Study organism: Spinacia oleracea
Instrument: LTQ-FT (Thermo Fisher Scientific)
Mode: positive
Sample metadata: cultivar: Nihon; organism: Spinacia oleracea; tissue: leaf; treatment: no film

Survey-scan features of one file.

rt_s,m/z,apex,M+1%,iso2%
2196,995.457,1.2e4,59,-
2196,790.382,1.0e4,72,-
2196,921.409,9.5e3,-,-
2196,541.616,7.3e3,-,-
2204,350.117,2.5e4,-,-
2206,551.854,1.1e4,-,-
2208,502.581,8.4e3,-,-
2209,308.001,1.6e4,-,-
2211,1095.568,2.2e4,68,25
2211,973.576,1.4e4,-,-
2211,1053.561,7.5e3,123,-
2213,789.782,2.3e4,-,-
2213,325.238,1.7e4,-,-
2215,1163.660,2.8e4,58,-
2215,1180.689,2.0e4,-,-
2215,610.212,7.5e3,-,-
2217,699.358,2.9e4,33,-
2217,614.280,2.5e4,-,-
2217,736.413,2.3e4,46,-
2217,552.854,2.1e4,-,-
2217,502.596,1.9e4,-,-
2217,394.896,1.6e4,-,-
2217,368.568,1.1e4,-,-
2217,761.444,1.1e4,-,-
2219,789.773,2.7e4,-,-
2219,552.847,2.4e4,-,-
2219,921.395,2.4e4,-,-
2219,502.581,1.9e4,-,-
2219,394.889,1.9e4,-,-
2219,1148.604,1.8e4,134,-
2219,694.382,1.7e4,33,-
2219,425.268,1.7e4,-,-
2219,309.998,1.6e4,-,-
2219,460.705,1.6e4,-,-
2219,253.080,1.6e4,28,-
2219,502.589,1.5e4,-,-
2219,460.709,1.5e4,-,-
2219,747.429,1.3e4,-,-
2219,497.311,9.9e3,-,-
2219,1054.405,9.9e3,-,-
2219,1107.705,8.9e3,-,-
2219,1354.664,8.6e3,-,-
2219,1419.858,8.5e3,-,-
2219,325.205,7.7e3,-,-
2220,789.758,2.8e4,-,-
2220,425.261,2.0e4,-,-
2220,460.699,1.7e4,-,-
2220,368.561,1.4e4,-,-
2220,381.036,1.2e4,-,-
2220,368.564,9.7e3,-,-
2220,1052.407,9.5e3,-,-
2220,515.312,9.4e3,-,-
2220,376.033,7.4e3,-,-
2222,861.361,2.5e4,57,-
2222,394.899,2.1e4,-,-
2222,921.421,2.1e4,-,-
2222,425.273,2.0e4,-,-
2222,460.714,1.9e4,-,-
2222,425.281,1.8e4,-,-
2222,253.081,1.6e4,28,-
2222,766.404,1.4e4,-,-
2222,368.577,1.3e4,-,-
2222,368.572,1.3e4,-,-
2222,715.332,1.0e4,-,-
2222,1026.488,7.7e3,-,-
2224,552.862,2.4e4,-,-
2224,1382.089,2.3e4,-,-
2224,394.904,2.2e4,-,-
2224,502.603,1.9e4,-,-
2224,1105.688,1.8e4,-,-
2224,460.720,1.7e4,-,-
2224,368.581,9.2e3,-,-
2224,253.088,7.6e3,-,-
2225,236.184,2.2e4,-,-
2225,425.288,1.1e4,-,-
2225,394.911,9.8e3,-,-
2227,789.806,1.9e4,-,-
2227,552.868,1.8e4,-,-
2227,378.030,9.4e3,-,-
2229,425.277,1.3e4,-,-
2229,541.614,9.6e3,-,-
2230,963.296,2.2e4,-,-
2230,963.043,1.6e4,50,-
2230,308.001,1.4e4,-,-
2232,350.117,2.5e4,18,-
2234,236.184,2.0e4,-,-
2234,614.301,1.8e4,-,-
2234,691.088,1.8e4,-,-
2234,840.402,8.5e3,-,-
2237,309.998,1.8e4,-,-
2237,963.798,1.1e4,-,-
2239,963.546,1.3e4,-,-
2240,381.036,1.1e4,-,-
2242,789.801,1.4e4,-,-
2242,921.431,1.0e4,-,-
2244,599.411,2.6e4,39,-
2244,963.047,1.2e4,-,-
2244,394.913,8.2e3,-,-
2246,962.562,1.3e4,-,-
2246,1053.559,8.6e3,161,-
2247,1095.567,1.2e4,53,-
2247,325.237,9.7e3,-,-
2247,469.280,8.3e3,-,-
2247,962.796,8.1e3,-,-
2249,614.271,1.8e4,-,-
2249,1105.662,1.1e4,-,-
2249,460.705,1.0e4,-,-
2249,425.268,9.3e3,-,-
2251,541.282,2.7e4,-,-
2251,691.052,1.9e4,-,-
2251,552.845,1.6e4,-,-
2251,309.998,1.3e4,-,-
2251,921.392,1.1e4,-,-
2251,502.586,1.0e4,-,-
2253,470.358,7.7e3,-,-
2254,368.568,7.4e3,-,-
2256,236.184,2.4e4,-,-
2256,364.321,1.5e4,-,-
2256,426.262,1.2e4,-,-
2256,394.894,1.1e4,-,-
2258,614.260,1.4e4,-,-
2258,552.834,1.2e4,-,-
2258,394.884,9.5e3,-,-
2258,425.262,8.7e3,-,-
2258,460.698,8.2e3,-,-
2260,615.406,2.3e4,36,-
2262,502.600,8.5e3,-,-
2266,350.117,2.6e4,-,-
2266,425.290,7.4e3,-,-
2266,460.725,7.3e3,-,-
2267,614.310,1.1e4,-,-
2267,470.358,8.3e3,-,-
2269,691.094,1.4e4,-,-
2269,789.814,1.1e4,-,-
2269,551.854,1.1e4,-,-
2269,1105.716,8.6e3,-,-
2269,394.911,7.7e3,-,-
2271,236.184,2.3e4,14,-
2271,824.409,1.5e4,43,-
2271,552.876,1.0e4,-,-
2271,394.919,8.3e3,-,-
2271,502.616,7.5e3,-,-
2275,541.616,7.4e3,-,-
2276,552.853,1.5e4,-,-
2276,394.901,1.1e4,-,-
2276,502.595,1.0e4,-,-
2276,460.713,1.0e4,-,-
2278,789.779,1.3e4,-,-
2278,1105.671,1.0e4,-,-
2280,691.043,1.8e4,-,-
2280,614.264,1.6e4,-,-
2280,552.840,1.2e4,-,-
2280,394.888,1.0e4,-,-
2280,425.261,8.9e3,-,-
2280,1292.786,8.6e3,71,-
2280,460.702,8.5e3,-,-
2281,951.550,2.8e4,50,18
2281,1218.759,1.3e4,68,-
2281,1048.055,7.4e3,132,-
2283,308.001,1.4e4,-,-
2283,394.908,1.3e4,-,-
2283,691.082,1.2e4,-,-
2283,368.583,8.5e3,-,-
2283,1084.552,8.3e3,77,-
2285,614.292,2.1e4,-,-
2285,552.865,1.7e4,-,-
2285,789.793,1.5e4,-,-
2285,425.283,1.2e4,-,-
2285,460.725,1.2e4,-,-
2285,502.603,1.2e4,-,-
2285,368.579,9.8e3,-,-
2286,1382.087,1.1e4,-,-
2286,253.086,7.6e3,-,-
2288,236.184,2.4e4,-,-
2288,614.279,1.6e4,-,-
2288,425.274,9.7e3,-,-
2288,382.030,7.7e3,-,-
2289,541.616,1.3e4,-,-
2289,789.758,9.9e3,-,-
2289,502.585,8.6e3,-,-
2289,425.267,8.5e3,-,-
2289,378.030,7.6e3,-,-
2291,1073.589,2.0e4,125,-
2291,1073.338,1.1e4,-,-
2291,541.274,7.7e3,-,-
2293,1431.121,1.1e4,146,-
2293,1085.586,9.5e3,96,-
2295,1073.841,2.5e4,80,-
2295,309.998,1.5e4,-,-
2297,308.001,1.7e4,-,-
2297,812.423,9.2e3,-,-
2297,394.909,8.1e3,-,-
2299,552.859,1.3e4,-,-
2299,1085.838,7.9e3,-,-
2300,691.068,1.7e4,-,-
2300,502.598,1.0e4,-,-
2300,1105.685,1.0e4,-,-
2300,425.277,8.1e3,-,-
2300,1430.783,7.4e3,-,-
2304,696.418,2.7e4,39,-
2304,661.381,1.4e4,-,-
2304,740.524,8.1e3,-,-
2308,552.838,1.4e4,-,-
2308,502.586,1.0e4,-,-
2308,394.888,9.8e3,-,-
2308,1105.645,9.5e3,-,-
2309,614.251,9.7e3,-,-
2309,1105.625,8.6e3,-,-
2309,614.244,8.4e3,-,-
2309,394.879,7.6e3,-,-
2311,1382.045,9.7e3,-,-
2311,502.579,8.7e3,-,-
2313,309.998,1.6e4,-,-
2315,614.259,1.3e4,-,-
2317,691.038,1.4e4,-,-
2317,614.236,8.4e3,-,-
2319,470.358,8.0e3,-,-
2320,614.272,1.9e4,-,-
2320,394.894,1.3e4,-,-
2320,368.568,9.8e3,-,-
2322,691.054,1.9e4,-,-
2322,789.773,1.5e4,-,-
2322,460.704,8.3e3,-,-
2324,236.184,2.3e4,-,-
2326,308.001,1.6e4,-,-
2326,691.066,1.4e4,-,-
2326,502.593,1.3e4,-,-
2326,382.030,8.4e3,-,-
2326,425.276,7.4e3,-,-
2328,551.854,1.1e4,-,-
2331,552.825,8.4e3,-,-
2331,253.086,7.6e3,-,-
2333,452.278,1.1e4,-,-
2333,614.246,9.4e3,-,-
2337,826.425,9.5e3,-,-
2339,809.397,2.9e4,-,-
2339,309.998,1.4e4,-,-
2339,1382.036,9.4e3,-,-
2339,1105.640,8.9e3,-,-
2339,502.580,8.5e3,-,-
2342,691.026,1.2e4,-,-
2344,812.420,1.0e4,-,-
2347,541.282,2.8e4,-,-
2347,691.071,1.4e4,-,-
2347,614.286,1.3e4,-,-
2347,789.792,1.2e4,-,-
2347,552.859,1.1e4,-,-
2347,921.421,7.8e3,-,-
2349,621.272,9.8e3,-,-
2351,517.338,9.7e3,-,-
2353,614.253,1.0e4,-,-
2353,541.617,9.5e3,-,-
2355,789.757,1.2e4,-,-
2355,394.884,1.0e4,-,-
2357,308.001,1.5e4,-,-
2357,460.712,8.0e3,-,-
2359,614.245,1.4e4,-,-
2359,502.568,9.5e3,-,-
2359,394.877,8.2e3,-,-
2359,425.250,7.5e3,-,-
2360,691.021,1.6e4,-,-
2360,789.733,1.2e4,-,-
2362,394.871,1.1e4,-,-
2362,502.561,8.4e3,-,-
2362,1399.083,7.7e3,65,-
2362,423.275,7.5e3,-,-
2364,350.117,2.6e4,16,-
2366,691.059,1.6e4,-,-
2366,614.281,1.4e4,-,-
2366,502.595,8.5e3,-,-
2368,1049.563,1.5e4,85,-
2370,468.309,8.1e3,28,-
2370,835.545,7.8e3,24,29
2371,236.184,2.3e4,10,-
2375,614.265,1.6e4,-,-
2375,394.891,1.3e4,-,-
2377,1049.815,1.9e4,-,-
2377,309.998,1.6e4,-,-
2377,425.265,1.1e4,-,-
2377,394.888,1.0e4,-,-
2377,502.580,8.6e3,-,-
2377,1050.315,7.7e3,-,-
2379,308.001,1.5e4,-,-
2380,509.288,1.0e4,29,-
2382,614.272,2.2e4,-,-
2382,789.770,1.7e4,-,-
2382,502.588,1.1e4,-,-
2382,425.275,1.1e4,-,-
2382,460.711,1.0e4,-,-
2382,394.897,9.4e3,-,-
2382,368.571,7.9e3,-,-
2384,691.052,2.1e4,-,-
2384,716.524,1.4e4,-,-
2384,460.705,1.1e4,-,-
2384,921.393,1.1e4,-,-
2385,1103.323,2.5e4,-,-
2385,1126.603,1.9e4,65,34
2385,286.311,1.9e4,-,-
2385,552.844,1.7e4,-,-
2385,425.270,1.2e4,-,-
2385,1469.428,1.2e4,301,-
2385,368.566,8.3e3,-,-
2385,610.213,7.7e3,-,-
2387,308.001,1.7e4,-,-
2387,614.283,1.7e4,-,-
2387,1102.321,1.6e4,-,-
2387,789.788,1.4e4,-,-
2387,995.613,1.1e4,-,-
2387,394.902,1.0e4,-,-
2387,502.595,9.6e3,-,-
2387,1260.806,9.3e3,86,-
2387,1035.646,8.7e3,-,-
2388,614.262,1.8e4,-,-
2390,1382.028,1.0e4,-,-
2392,691.038,1.8e4,-,-
2392,552.833,1.7e4,-,-
2392,789.753,1.5e4,-,-
2392,394.886,1.2e4,-,-
2392,921.374,1.0e4,-,-
2392,460.698,9.6e3,-,-
2393,571.473,1.4e4,-,-
2393,502.600,9.0e3,-,-
2395,309.998,1.5e4,-,-
2395,394.879,1.2e4,-,-
2395,502.571,1.2e4,-,-
2395,460.692,1.2e4,-,-
2395,1105.638,1.1e4,-,-
2395,425.256,1.1e4,-,-
2397,614.253,1.7e4,-,-
2397,382.030,7.5e3,-,-
2401,493.338,1.8e4,30,-
2401,691.018,1.7e4,-,-
2401,1263.667,1.2e4,59,-
2401,1137.611,9.5e3,101,-
2401,677.374,9.1e3,-,-
2401,378.030,7.8e3,-,-
2401,253.086,7.4e3,-,-
2403,440.278,1.8e4,25,-
2403,614.242,1.6e4,-,-
2403,552.821,1.4e4,-,-
2403,502.565,1.1e4,-,-
2403,614.230,1.1e4,-,-
2403,284.331,8.9e3,-,-
2405,541.615,1.0e4,-,-
2405,552.827,7.7e3,-,-
2406,378.030,8.3e3,-,-
2408,789.774,1.2e4,-,-
2408,502.592,8.7e3,-,-
2408,691.068,7.6e3,-,-
2408,614.287,7.4e3,-,-
2410,761.517,1.1e4,34,-
2414,308.001,1.5e4,-,-
2414,381.036,1.2e4,-,-
2414,425.266,8.9e3,-,-
2414,382.030,7.4e3,-,-
2416,541.282,2.5e4,-,-
2417,614.263,1.6e4,-,-
2423,350.117,2.5e4,-,-
2423,691.006,1.3e4,-,-
2425,309.998,1.8e4,-,-
2425,460.683,7.3e3,-,-
2426,439.358,2.7e4,30,-
2426,308.001,1.7e4,-,-
2428,691.054,2.0e4,-,-
2428,552.843,1.8e4,-,-
2428,394.890,1.4e4,-,-
2428,502.582,1.3e4,-,-
2428,460.704,1.1e4,-,-
2428,368.563,8.7e3,-,-
2430,552.857,1.3e4,-,-
2430,1049.063,8.6e3,131,-
2431,1220.777,2.1e4,66,37
2431,1294.804,1.1e4,73,-
2431,502.594,8.1e3,-,-
2431,614.288,7.5e3,-,-
2431,1086.571,7.3e3,-,-
2433,614.278,1.4e4,-,-
2435,253.086,7.9e3,-,-
2436,1382.023,1.3e4,-,-
2436,394.874,9.9e3,-,-
2438,1159.661,2.0e4,180,-
2438,309.998,1.7e4,-,-
2438,992.609,7.7e3,81,-
2440,541.616,8.7e3,-,-
2442,1046.667,1.4e4,86,-
2442,705.407,8.5e3,-,-
2444,1123.599,2.5e4,64,26
2444,353.269,1.9e4,25,-
2444,1029.640,1.3e4,-,-
2444,599.411,1.0e4,63,-
2444,1067.574,9.6e3,184,-
2444,1105.637,9.4e3,-,-
2444,864.434,9.2e3,58,-
2444,574.360,7.7e3,-,-
2445,789.743,1.4e4,-,-
2445,394.879,1.3e4,-,-
2445,425.253,1.0e4,-,-
2445,921.374,1.0e4,-,-
2445,460.690,1.0e4,-,-
2445,368.555,8.2e3,-,-
